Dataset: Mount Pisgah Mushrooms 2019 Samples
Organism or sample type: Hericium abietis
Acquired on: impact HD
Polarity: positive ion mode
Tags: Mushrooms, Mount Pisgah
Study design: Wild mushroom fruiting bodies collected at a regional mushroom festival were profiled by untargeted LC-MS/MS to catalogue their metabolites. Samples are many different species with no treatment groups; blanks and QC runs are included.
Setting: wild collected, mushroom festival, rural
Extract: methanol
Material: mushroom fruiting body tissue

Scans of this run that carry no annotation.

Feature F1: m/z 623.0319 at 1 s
• 289.931:7
• 331.945:11
• 351.950:8
• 393.963:21
• 413.970:13
• 415.968:13
• 455.983:17
• 457.978:6
• 475.990:18
• 477.987:34
• 540.005:87
• 541.009:9
• 558.015:31
• 623.032:100

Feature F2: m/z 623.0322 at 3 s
• 331.944:6
• 351.951:7
• 353.946:5
• 393.963:16
• 413.970:11
• 415.965:12
• 455.983:15
• 457.976:5
• 475.989:19
• 477.985:28
• 540.004:87
• 541.007:7
• 558.015:25
• 623.031:100

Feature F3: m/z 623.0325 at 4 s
• 289.933:5
• 331.944:11
• 351.952:7
• 393.964:16
• 413.970:12
• 415.967:10
• 455.982:15
• 457.981:5
• 475.989:17
• 477.985:33
• 540.004:88
• 541.008:10
• 558.015:26
• 623.031:100

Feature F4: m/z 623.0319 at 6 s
• 331.943:10
• 351.951:5
• 393.964:18
• 413.970:12
• 415.965:12
• 455.982:16
• 457.976:6
• 475.990:18
• 477.984:31
• 478.983:5
• 540.004:88
• 541.008:10
• 558.016:28
• 623.031:100

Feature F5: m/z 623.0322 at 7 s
• 269.924:4
• 331.944:8
• 351.953:7
• 393.964:15
• 413.970:12
• 415.965:11
• 455.982:13
• 457.981:6
• 475.988:20
• 477.986:33
• 540.004:83
• 541.007:10
• 558.014:27
• 623.032:100

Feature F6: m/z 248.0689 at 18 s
• 104.994:11
• 114.000:16
• 118.992:8
• 123.006:15
• 126.002:13
• 132.002:11
• 135.008:16
• 141.008:43
• 142.015:6
• 150.014:14
• 163.023:16
• 172.029:100
• 191.004:8
• 209.016:8

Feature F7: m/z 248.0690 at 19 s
• 98.947:9
• 104.994:13
• 114.000:17
• 118.992:9
• 123.006:19
• 126.001:18
• 132.002:13
• 135.008:16
• 141.008:46
• 150.014:16
• 163.023:23
• 172.029:100
• 191.004:11
• 209.016:9

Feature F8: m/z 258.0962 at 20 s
• 86.067:36
• 98.956:13
• 104.080:58
• 124.016:8
• 124.976:100
• 166.042:14
• 168.044:11
• 171.042:10
• 184.055:42
• 194.063:11
• 226.056:14
• 238.055:9
• 256.068:16
• 258.099:9

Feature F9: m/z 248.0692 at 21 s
• 86.068:14
• 112.993:16
• 113.009:26
• 114.012:27
• 118.994:13
• 123.007:23
• 141.008:58
• 142.016:17
• 150.013:18
• 163.023:33
• 172.029:100
• 186.094:30
• 214.090:14
• 215.036:12

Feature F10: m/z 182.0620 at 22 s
• 77.008:11
• 91.026:100
• 92.030:4
• 95.021:51
• 97.941:4
• 107.022:19
• 118.040:10
• 119.024:57
• 123.019:41
• 136.052:63
• 137.055:5
• 147.022:9
• 165.033:8
• 167.013:16

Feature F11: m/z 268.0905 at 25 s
• 86.067:4
• 119.009:6
• 122.035:8
• 135.006:3
• 136.038:100
• 137.040:5
• 148.019:3
• 150.033:7
• 152.035:9
• 168.045:10
• 180.044:4
• 208.043:36
• 208.076:3
• 226.055:69

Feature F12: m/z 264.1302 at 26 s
• 86.067:13
• 87.002:10
• 128.083:14
• 131.032:11
• 136.038:53
• 140.085:9
• 158.058:7
• 164.085:11
• 182.098:52
• 190.055:7
• 200.110:100
• 201.113:8
• 228.106:14
• 246.120:8

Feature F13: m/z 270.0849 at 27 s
• 122.035:18
• 136.039:95
• 137.038:7
• 146.039:8
• 147.025:9
• 150.032:13
• 152.034:13
• 168.044:17
• 190.031:12
• 191.005:7
• 208.043:88
• 226.055:100
• 227.058:7
• 270.082:24

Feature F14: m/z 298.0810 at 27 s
• 85.000:24
• 86.002:2
• 112.997:3
• 122.035:32
• 131.010:2
• 135.007:3
• 139.039:8
• 150.033:33
• 166.054:7
• 168.045:100
• 169.049:4
• 298.082:26

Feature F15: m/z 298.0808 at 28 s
• 84.999:28
• 122.036:35
• 123.036:5
• 130.978:4
• 131.012:10
• 139.041:10
• 140.047:4
• 150.033:21
• 151.036:4
• 166.050:13
• 168.045:100
• 169.048:4
• 191.005:3
• 298.080:24

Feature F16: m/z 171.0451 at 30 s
• 82.984:4
• 97.001:6
• 98.977:4
• 100.996:90
• 149.991:3
• 153.033:100
• 154.033:10
• 171.045:13

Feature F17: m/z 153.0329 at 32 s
• 77.009:12
• 79.024:11
• 82.983:14
• 100.995:7
• 105.019:5
• 107.022:5
• 153.032:100

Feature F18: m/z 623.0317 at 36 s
• 289.931:7
• 331.944:10
• 351.951:9
• 393.965:18
• 413.972:13
• 415.964:12
• 455.984:18
• 457.978:7
• 475.989:19
• 477.986:32
• 540.004:91
• 541.008:9
• 558.015:31
• 623.031:100

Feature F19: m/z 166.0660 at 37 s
• 77.009:11
• 79.026:4
• 84.930:24
• 93.042:11
• 95.021:4
• 103.028:81
• 104.033:6
• 105.019:6
• 105.046:4
• 107.022:6
• 119.046:3
• 120.056:100
• 121.058:9

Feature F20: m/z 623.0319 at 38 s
• 289.932:5
• 331.945:12
• 351.950:6
• 393.963:17
• 413.971:10
• 415.966:13
• 455.984:16
• 475.988:17
• 477.986:29
• 478.984:4
• 540.004:89
• 541.008:8
• 558.014:28
• 623.032:100

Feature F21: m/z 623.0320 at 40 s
• 289.934:6
• 331.942:7
• 351.953:5
• 393.963:16
• 413.971:10
• 415.965:8
• 455.982:15
• 457.977:4
• 475.990:19
• 477.985:26
• 540.004:85
• 541.005:9
• 558.016:27
• 623.032:100

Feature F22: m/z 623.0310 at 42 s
• 289.931:6
• 331.943:9
• 351.952:6
• 393.963:18
• 413.973:10
• 415.965:12
• 455.983:15
• 475.991:18
• 477.984:30
• 478.982:4
• 540.004:84
• 541.006:8
• 558.015:24
• 623.031:100

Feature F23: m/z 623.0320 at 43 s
• 331.945:8
• 351.953:6
• 393.964:18
• 413.969:10
• 415.965:10
• 455.982:16
• 457.981:6
• 475.990:16
• 477.985:33
• 478.984:5
• 540.005:83
• 541.006:9
• 558.015:26
• 623.032:100

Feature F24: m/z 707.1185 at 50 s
• 84.052:6
• 86.068:52
• 518.990:5
• 602.023:14
• 622.028:39
• 644.011:100
• 645.013:17

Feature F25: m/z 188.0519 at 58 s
• 84.931:10
• 91.026:27
• 115.030:35
• 116.030:5
• 117.036:16
• 118.039:100
• 119.044:11
• 142.042:23
• 143.050:77
• 144.057:22
• 146.038:38
• 170.040:9
• 171.045:6
• 188.055:5

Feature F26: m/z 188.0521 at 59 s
• 72.905:5
• 84.932:7
• 91.027:15
• 102.941:6
• 115.028:24
• 116.023:5
• 117.040:15
• 118.040:100
• 119.044:9
• 132.057:5
• 142.040:25
• 143.051:47
• 144.058:18
• 146.037:10

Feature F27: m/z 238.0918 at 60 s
• 84.928:5
• 95.057:3
• 98.947:5
• 105.045:20
• 115.030:5
• 117.031:15
• 119.048:5
• 120.056:6
• 130.039:5
• 130.979:3
• 132.057:100
• 133.061:5
• 135.054:4
• 192.084:23

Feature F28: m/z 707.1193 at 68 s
• 84.051:7
• 86.068:27
• 134.981:5
• 602.024:8
• 622.025:32
• 623.025:7
• 644.013:100
• 645.017:18

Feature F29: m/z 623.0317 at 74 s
• 289.932:6
• 331.944:12
• 351.949:6
• 393.963:16
• 413.971:11
• 415.966:11
• 455.984:14
• 457.981:5
• 475.990:17
• 477.985:30
• 540.004:85
• 541.006:9
• 558.015:27
• 623.032:100

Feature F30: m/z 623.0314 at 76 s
• 289.932:4
• 331.944:8
• 351.951:6
• 393.962:16
• 413.970:11
• 415.967:11
• 455.983:13
• 457.980:4
• 475.990:15
• 477.986:28
• 540.004:77
• 541.007:8
• 558.015:21
• 623.031:100

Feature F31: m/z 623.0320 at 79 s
• 289.929:5
• 331.943:11
• 351.950:8
• 393.963:18
• 413.970:12
• 415.967:13
• 455.982:15
• 457.979:5
• 475.989:19
• 477.984:33
• 540.004:89
• 541.005:8
• 558.013:27
• 623.030:100

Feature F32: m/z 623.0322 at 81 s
• 289.931:4
• 331.945:7
• 351.950:6
• 393.963:16
• 413.969:10
• 415.966:11
• 455.984:16
• 457.979:4
• 475.987:16
• 477.985:25
• 540.004:82
• 541.009:9
• 558.014:26
• 623.032:100

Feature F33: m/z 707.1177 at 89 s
• 85.057:6
• 86.068:61
• 90.065:9
• 602.025:10
• 622.030:45
• 644.011:100
• 645.017:24
• 646.013:5

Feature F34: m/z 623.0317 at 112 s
• 289.932:5
• 331.944:9
• 351.951:7
• 393.964:19
• 413.972:13
• 415.967:9
• 455.983:16
• 457.981:6
• 475.990:18
• 477.985:32
• 540.005:85
• 541.008:9
• 558.015:29
• 623.032:100

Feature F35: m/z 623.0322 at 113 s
• 289.930:4
• 331.943:8
• 351.951:6
• 393.963:14
• 413.971:10
• 415.965:11
• 455.982:16
• 457.978:5
• 475.990:15
• 477.985:27
• 540.003:85
• 541.008:9
• 558.014:26
• 623.031:100

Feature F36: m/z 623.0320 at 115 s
• 289.931:5
• 331.945:7
• 351.952:5
• 393.964:16
• 413.970:12
• 415.966:10
• 455.984:17
• 457.978:6
• 475.990:18
• 477.985:34
• 540.004:94
• 541.005:8
• 558.015:25
• 623.030:100

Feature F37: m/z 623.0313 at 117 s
• 289.930:5
• 331.944:9
• 351.952:6
• 393.963:17
• 413.969:9
• 415.967:9
• 455.982:16
• 457.983:5
• 475.988:14
• 477.985:28
• 540.004:77
• 541.005:10
• 558.015:22
• 623.031:100

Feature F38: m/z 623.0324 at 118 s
• 331.944:7
• 351.952:8
• 393.964:17
• 413.971:12
• 415.966:10
• 455.982:14
• 457.980:7
• 475.991:19
• 477.985:31
• 540.004:81
• 541.007:9
• 558.015:27
• 623.031:100

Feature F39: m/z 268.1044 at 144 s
• 122.035:40
• 123.038:2
• 124.013:2
• 132.021:3
• 138.031:4
• 139.039:2
• 140.049:5
• 150.033:28
• 168.045:100
• 169.049:7
• 268.105:30

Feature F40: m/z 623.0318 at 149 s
• 289.931:6
• 331.943:8
• 351.951:5
• 393.962:16
• 413.970:10
• 415.966:10
• 455.982:15
• 457.979:6
• 475.990:17
• 477.986:30
• 540.004:80
• 541.010:7
• 558.014:26
• 623.031:100

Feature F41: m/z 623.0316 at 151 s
• 289.931:5
• 331.945:10
• 351.951:6
• 393.963:16
• 395.958:4
• 413.971:9
• 415.967:12
• 455.983:13
• 475.990:16
• 477.986:30
• 540.004:83
• 541.007:9
• 558.014:27
• 623.032:100

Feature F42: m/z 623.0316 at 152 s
• 125.967:4
• 289.930:5
• 331.943:7
• 351.950:6
• 393.964:19
• 413.970:12
• 415.965:10
• 455.982:13
• 475.989:18
• 477.985:33
• 540.003:86
• 541.006:8
• 558.016:27
• 623.032:100

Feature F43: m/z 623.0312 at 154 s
• 331.945:8
• 351.952:5
• 393.964:14
• 413.969:11
• 415.967:12
• 455.983:15
• 457.978:5
• 475.989:16
• 477.986:32
• 540.003:81
• 541.006:9
• 558.014:25
• 559.021:4
• 623.032:100

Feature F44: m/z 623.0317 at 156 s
• 289.930:5
• 331.944:8
• 351.953:7
• 393.962:15
• 413.969:12
• 415.965:10
• 455.982:17
• 457.980:5
• 475.988:14
• 477.986:32
• 540.004:83
• 541.005:9
• 558.015:25
• 623.032:100

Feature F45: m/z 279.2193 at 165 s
• 84.932:4
• 105.044:4
• 107.063:3
• 109.076:4
• 120.056:7
• 122.035:42
• 132.021:3
• 139.041:7
• 140.048:4
• 149.003:5
• 150.034:29
• 151.042:9
• 168.045:100
• 191.068:4

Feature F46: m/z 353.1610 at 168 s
• 69.041:3
• 90.027:3
• 122.034:6
• 132.017:3
• 139.040:3
• 150.032:14
• 168.046:100
• 169.047:6
• 244.079:3
• 247.917:3
• 296.927:3
• 353.160:24

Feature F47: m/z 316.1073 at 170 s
• 79.024:20
• 103.027:100
• 104.031:9
• 105.043:6
• 107.023:50
• 122.035:13
• 131.025:59
• 132.028:4
• 140.046:4
• 149.037:9
• 150.034:16
• 168.045:94
• 169.049:7
• 316.107:37

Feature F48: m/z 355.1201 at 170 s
• 118.040:24
• 122.032:4
• 142.040:6
• 143.046:5
• 144.057:33
• 145.062:5
• 146.038:100
• 147.041:12
• 150.031:11
• 168.045:53
• 169.049:6
• 170.040:16
• 188.053:87
• 189.052:7

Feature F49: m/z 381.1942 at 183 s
• 72.048:8
• 98.961:4
• 116.047:5
• 118.062:4
• 122.035:11
• 130.062:6
• 130.978:4
• 150.032:14
• 168.046:100
• 169.048:7
• 216.213:3
• 319.177:4
• 381.193:26

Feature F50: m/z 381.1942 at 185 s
• 86.069:4
• 112.050:3
• 122.036:9
• 126.068:4
• 150.034:16
• 168.046:100
• 169.049:13
• 170.050:2
• 214.902:3
• 283.056:4
• 333.935:3
• 335.184:4
• 337.197:3
• 381.196:16

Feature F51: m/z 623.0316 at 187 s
• 289.931:5
• 331.944:8
• 351.949:6
• 393.964:13
• 413.971:11
• 415.966:10
• 455.984:15
• 457.978:5
• 475.989:14
• 477.985:30
• 540.004:81
• 541.007:9
• 558.016:26
• 623.031:100

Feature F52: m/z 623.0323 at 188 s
• 289.931:4
• 290.917:4
• 331.944:9
• 351.950:6
• 393.963:16
• 413.970:11
• 415.965:10
• 455.982:16
• 475.989:19
• 477.985:29
• 540.004:85
• 541.008:10
• 558.015:26
• 623.031:100

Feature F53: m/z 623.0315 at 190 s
• 289.930:6
• 331.943:8
• 351.953:6
• 393.963:16
• 413.969:12
• 415.966:8
• 455.982:17
• 457.976:6
• 475.989:18
• 477.985:31
• 540.004:86
• 541.008:10
• 558.014:29
• 623.031:100

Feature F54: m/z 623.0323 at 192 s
• 289.933:5
• 331.944:8
• 351.952:6
• 393.963:17
• 413.971:11
• 415.967:10
• 455.981:16
• 457.978:5
• 475.989:18
• 477.985:29
• 540.004:83
• 541.006:9
• 558.016:28
• 623.031:100

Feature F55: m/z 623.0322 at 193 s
• 125.968:5
• 289.932:5
• 331.945:12
• 351.952:5
• 393.963:16
• 413.971:10
• 415.966:10
• 455.983:14
• 475.990:15
• 477.984:31
• 540.004:88
• 541.006:7
• 558.015:27
• 623.032:100

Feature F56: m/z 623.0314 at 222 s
• 289.932:7
• 331.945:7
• 351.952:8
• 393.964:18
• 413.971:13
• 415.966:13
• 455.984:14
• 457.978:6
• 475.989:16
• 477.986:30
• 540.004:82
• 541.006:8
• 558.015:28
• 623.031:100

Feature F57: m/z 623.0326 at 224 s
• 289.931:5
• 331.945:9
• 351.950:7
• 393.964:19
• 413.970:10
• 415.967:10
• 455.982:15
• 457.976:5
• 475.991:18
• 477.986:33
• 540.003:87
• 541.007:8
• 558.015:29
• 623.032:100

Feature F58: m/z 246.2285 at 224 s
• 70.034:3
• 84.931:2
• 88.048:11
• 102.064:6
• 105.044:1
• 106.060:11
• 107.060:1
• 184.185:2
• 202.200:6
• 203.204:1
• 228.216:19
• 229.223:1
• 246.228:100

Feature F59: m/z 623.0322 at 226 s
• 289.930:5
• 331.944:11
• 351.951:7
• 393.964:19
• 413.971:10
• 415.965:11
• 455.982:18
• 457.979:4
• 475.989:16
• 477.985:30
• 540.005:86
• 541.010:9
• 558.015:26
• 623.031:100

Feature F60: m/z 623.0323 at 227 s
• 331.945:9
• 351.953:8
• 393.963:21
• 413.970:13
• 415.967:14
• 455.981:17
• 457.978:6
• 475.990:21
• 477.986:37
• 478.986:5
• 540.003:93
• 541.007:10
• 558.016:28
• 623.031:100

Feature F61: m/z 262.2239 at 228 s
• 88.048:20
• 89.050:2
• 118.061:8
• 122.054:4
• 130.977:2
• 214.170:2
• 214.200:100
• 215.203:10
• 244.210:7
• 262.223:36

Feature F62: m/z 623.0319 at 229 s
• 289.929:5
• 331.943:8
• 351.952:9
• 353.948:5
• 393.964:17
• 413.971:12
• 415.966:10
• 455.982:15
• 475.989:18
• 477.985:32
• 540.004:94
• 541.005:9
• 558.014:30
• 623.031:100

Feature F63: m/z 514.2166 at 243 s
• 218.065:25
• 219.067:8
• 220.078:3
• 244.081:4
• 265.010:2
• 341.995:2
• 342.197:100
• 343.202:28
• 344.202:5
• 360.208:9
• 361.205:4

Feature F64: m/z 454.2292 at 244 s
• 95.033:3
• 204.046:5
• 284.091:26
• 285.095:4
• 296.092:3
• 310.109:6
• 316.176:3
• 322.143:2
• 324.121:2
• 328.182:3
• 408.222:100
• 409.226:34
• 410.235:6
• 454.228:12

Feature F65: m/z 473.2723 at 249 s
• 246.100:11
• 290.091:17
• 316.178:46
• 317.184:13
• 328.179:13
• 368.215:17
• 370.229:15
• 410.237:12
• 411.241:10
• 413.237:33
• 414.222:71
• 415.225:19
• 456.246:19
• 473.273:100

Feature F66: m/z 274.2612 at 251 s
• 70.034:2
• 88.047:4
• 102.064:4
• 106.060:7
• 212.221:1
• 230.231:2
• 231.236:1
• 256.250:17
• 257.251:3
• 274.261:100

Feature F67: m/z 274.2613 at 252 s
• 70.035:4
• 71.056:1
• 88.047:8
• 89.051:1
• 102.065:3
• 106.060:9
• 212.220:1
• 230.232:3
• 256.249:20
• 257.253:4
• 274.261:100

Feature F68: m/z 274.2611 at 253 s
• 70.033:2
• 71.055:2
• 84.930:3
• 86.033:2
• 88.048:8
• 102.065:3
• 106.061:13
• 119.062:3
• 140.893:2
• 212.221:2
• 230.231:6
• 256.249:19
• 257.255:2
• 274.261:100

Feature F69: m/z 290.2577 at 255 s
• 88.048:19
• 118.061:8
• 122.058:5
• 242.233:100
• 243.236:14
• 272.243:3
• 290.257:41

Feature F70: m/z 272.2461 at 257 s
• 86.031:14
• 100.049:27
• 102.066:3
• 109.074:3
• 118.061:6
• 183.046:2
• 212.221:2
• 224.221:2
• 254.234:100
• 255.239:15
• 256.250:8
• 272.246:22

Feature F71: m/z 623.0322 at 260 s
• 289.931:5
• 331.946:11
• 351.952:5
• 393.964:20
• 413.972:10
• 415.968:11
• 455.982:15
• 457.979:7
• 475.990:20
• 477.986:34
• 540.004:86
• 541.007:9
• 558.017:28
• 623.032:100

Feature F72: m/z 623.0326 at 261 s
• 289.932:6
• 331.944:11
• 351.951:7
• 393.965:16
• 413.971:14
• 415.968:12
• 455.982:17
• 457.981:8
• 475.990:19
• 477.986:33
• 540.004:90
• 541.006:8
• 558.016:26
• 623.032:100

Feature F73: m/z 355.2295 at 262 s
• 201.085:7
• 216.074:5
• 217.080:2
• 231.098:100
• 232.102:11
• 243.099:4
• 257.115:2
• 271.132:2
• 355.230:27

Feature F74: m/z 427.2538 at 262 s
• 192.048:3
• 257.114:9
• 289.105:3
• 303.122:77
• 304.130:14
• 315.122:8
• 329.137:7
• 341.176:4
• 342.203:3
• 343.150:4
• 372.175:8
• 381.245:7
• 382.230:6
• 427.253:100

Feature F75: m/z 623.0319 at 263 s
• 289.932:8
• 331.944:13
• 351.952:8
• 353.948:5
• 393.964:20
• 413.973:12
• 415.967:11
• 455.984:16
• 475.991:19
• 477.985:31
• 540.005:99
• 541.007:10
• 558.015:27
• 623.032:100

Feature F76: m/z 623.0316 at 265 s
• 289.932:7
• 331.942:9
• 351.950:7
• 393.963:17
• 413.971:14
• 415.968:13
• 455.983:16
• 457.981:7
• 475.989:20
• 477.985:33
• 540.005:86
• 541.006:9
• 558.017:28
• 623.032:100

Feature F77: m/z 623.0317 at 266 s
• 289.931:5
• 331.945:9
• 351.952:8
• 393.964:21
• 413.971:13
• 415.966:14
• 455.983:18
• 457.978:5
• 475.989:22
• 477.985:36
• 540.004:100
• 541.006:9
• 558.016:32
• 623.031:100

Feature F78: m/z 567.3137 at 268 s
• 221.106:5
• 284.092:15
• 328.180:4
• 342.187:8
• 384.247:64
• 385.248:15
• 408.222:100
• 409.224:25
• 410.223:6
• 464.939:5
• 549.309:4
• 567.317:7

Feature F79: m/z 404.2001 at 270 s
• 206.060:14
• 207.068:8
• 234.061:49
• 235.066:13
• 262.060:9
• 274.094:7
• 290.127:7
• 340.177:8
• 358.191:100
• 359.192:26
• 360.191:9
• 368.178:8
• 386.187:11
• 404.202:9

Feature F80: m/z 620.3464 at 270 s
• 289.929:6
• 291.923:5
• 331.943:9
• 351.953:7
• 393.962:26
• 413.971:15
• 415.967:15
• 455.983:22
• 457.976:7
• 475.989:25
• 477.985:37
• 540.004:100
• 541.007:12
• 558.015:38

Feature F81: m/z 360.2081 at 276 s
• 137.035:11
• 149.037:11
• 190.069:29
• 204.051:9
• 208.079:10
• 218.064:97
• 219.072:20
• 230.065:15
• 236.077:57
• 244.083:15
• 258.100:12
• 262.094:10
• 342.198:61
• 360.209:100

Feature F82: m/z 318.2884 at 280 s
• 136.908:11
• 162.038:8
• 164.050:71
• 165.036:9
• 178.031:17
• 192.048:100
• 193.050:8
• 194.052:7
• 204.050:11
• 218.065:28
• 230.102:10
• 232.081:16
• 270.268:15
• 316.177:30

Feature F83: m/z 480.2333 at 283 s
• 190.026:4
• 192.046:3
• 204.050:14
• 237.060:3
• 260.116:3
• 280.086:4
• 282.101:7
• 310.096:23
• 311.095:9
• 316.179:3
• 328.181:5
• 434.176:3
• 434.227:100
• 435.229:42

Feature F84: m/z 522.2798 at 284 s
• 88.011:12
• 95.058:4
• 98.957:11
• 106.023:6
• 109.075:6
• 154.989:10
• 161.111:4
• 173.000:11
• 245.211:4
• 263.223:12
• 337.264:100
• 338.269:28
• 339.271:4
• 350.257:10

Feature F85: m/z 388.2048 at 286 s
• 190.068:10
• 204.048:3
• 218.064:50
• 219.069:13
• 230.066:3
• 244.082:4
• 258.098:2
• 342.197:100
• 343.201:21
• 344.202:2
• 388.205:2

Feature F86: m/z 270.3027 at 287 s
• 95.057:3
• 136.039:3
• 186.202:27
• 187.206:4
• 226.234:3
• 270.303:100

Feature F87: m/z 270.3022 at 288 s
• 136.038:6
• 186.203:26
• 187.210:5
• 270.303:100

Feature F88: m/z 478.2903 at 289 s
• 69.039:5
• 93.042:6
• 109.075:5
• 133.075:6
• 165.108:5
• 175.129:7
• 198.033:5
• 263.224:12
• 306.267:29
• 337.264:100
• 338.271:12
• 339.273:7
• 434.229:5
• 461.209:6

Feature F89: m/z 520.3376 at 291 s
• 86.068:6
• 104.081:24
• 105.085:3
• 124.975:8
• 184.055:100
• 185.057:7
• 234.061:3
• 258.095:3
• 337.264:3
• 358.194:17
• 359.197:6
• 502.326:6
• 520.335:14

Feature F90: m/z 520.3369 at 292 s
• 86.070:9
• 104.082:30
• 124.974:8
• 166.046:8
• 184.053:100
• 234.058:9
• 337.268:15
• 358.189:17
• 359.196:15
• 384.246:15
• 385.257:8
• 433.228:8
• 502.322:10
• 520.340:14

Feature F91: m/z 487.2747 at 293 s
• 204.047:10
• 205.055:2
• 206.068:5
• 328.180:100
• 329.181:24
• 330.189:3
• 356.175:7
• 357.179:3
